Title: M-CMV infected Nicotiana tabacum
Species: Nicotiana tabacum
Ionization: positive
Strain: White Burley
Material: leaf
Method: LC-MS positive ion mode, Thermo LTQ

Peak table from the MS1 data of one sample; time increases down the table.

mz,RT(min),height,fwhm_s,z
332.3,1.32,4.1e5,2,1
338.9,1.32,8.1e4,2,-
320.5,1.32,8.1e4,2,-
161.0,1.33,4.4e6,2,1
147.0,1.33,1.2e5,2,-
130.0,1.33,1.1e5,2,-
377.9,1.36,1.0e5,2,1
186.1,1.37,6.4e6,2,1
138.0,1.37,2.4e6,2,1
371.0,1.37,7.7e5,2,1
323.1,1.37,8.5e4,2,-
370.2,1.37,7.7e4,2,-
182.1,1.37,6.1e5,2,1
367.0,1.37,1.2e5,2,1
429.9,1.38,2.7e5,2,1
245.1,1.39,8.8e5,2,1
488.9,1.39,3.8e5,2,1
330.2,1.41,7.7e4,2,1
256.1,1.42,3.3e5,2,1
136.0,1.42,1.7e5,2,-
226.1,1.44,8.3e4,2,1
205.0,1.45,2.7e5,2,1
168.1,1.45,1.0e5,2,-
260.2,1.47,7.7e4,2,-
176.1,1.47,1.8e5,2,-
166.0,1.48,1.1e5,2,-
132.0,1.49,2.8e6,2,1
263.0,1.49,7.9e4,2,1
268.2,1.49,1.4e5,2,-
195.9,1.49,7.7e4,5,-
102.0,1.51,9.7e4,21,-
348.1,1.53,3.4e5,2,1
135.0,1.54,3.4e7,2,1
269.0,1.54,1.6e6,2,1
268.4,1.54,4.6e5,2,-
413.0,1.54,8.8e4,2,-
82.8,1.54,8.3e4,2,-
266.0,1.54,2.2e5,1,1
132.0,1.55,2.6e6,2,1
284.1,1.56,3.8e5,2,1
163.1,1.57,1.0e6,10,1
168.1,1.58,1.2e5,2,-
126.1,1.59,2.0e5,2,1
210.0,1.62,9.6e4,16,-
95.5,1.64,1.5e5,6,-
169.1,1.65,3.1e5,2,1
237.9,1.65,1.4e5,2,-
174.1,1.65,8.5e4,2,-
474.4,1.65,8.4e4,2,1
88.1,1.66,1.5e5,2,-
96.2,1.67,8.8e5,3,-
270.1,1.68,1.2e5,2,1
328.1,1.70,1.1e5,2,1
238.0,1.71,1.4e5,2,-
168.1,1.71,1.1e5,2,-
88.0,1.72,1.6e7,2,1
211.0,1.72,1.3e5,2,-
161.0,1.72,8.9e4,3,-
358.2,1.73,1.6e5,2,1
270.1,1.77,2.5e5,1,1
282.1,1.77,2.1e5,3,1
95.9,1.78,5.0e5,2,-
237.0,1.80,9.7e4,3,-
220.0,1.82,7.7e5,2,1
439.1,1.82,7.6e4,1,1
185.0,1.87,8.1e4,2,-
174.2,1.90,8.1e6,2,1
173.2,1.90,4.1e6,2,-
172.2,1.90,2.7e6,2,-
347.0,1.90,4.2e5,2,1
346.1,1.90,4.0e5,2,-
345.1,1.90,3.3e5,2,-
344.1,1.90,1.7e5,2,-
343.1,1.90,9.4e4,1,-
195.2,1.90,8.8e4,2,-
171.2,1.91,8.7e5,2,-
243.3,1.91,1.7e5,2,-
166.0,1.93,5.8e6,2,1
331.0,1.93,2.8e5,2,1
188.1,1.93,7.6e4,2,-
219.2,1.98,1.0e5,2,-
121.9,2.00,1.0e7,2,1
243.0,2.00,1.9e5,2,1
195.1,2.00,8.5e4,5,-
400.0,2.00,8.3e4,3,1
348.1,2.02,8.3e4,2,-
212.0,2.04,2.3e5,2,1
203.1,2.04,1.1e5,2,-
184.1,2.05,1.2e5,2,-
178.1,2.05,7.8e4,6,-
316.3,2.07,1.1e5,2,1
220.1,2.09,6.1e5,2,1
252.0,2.15,1.9e5,2,-
448.3,2.15,3.9e5,2,1
280.1,2.19,1.3e5,2,-
304.1,2.19,8.8e4,11,-
186.1,2.20,1.0e5,2,-
319.3,2.21,3.9e5,2,1
298.1,2.23,1.4e5,2,1
387.2,2.24,1.0e5,2,-
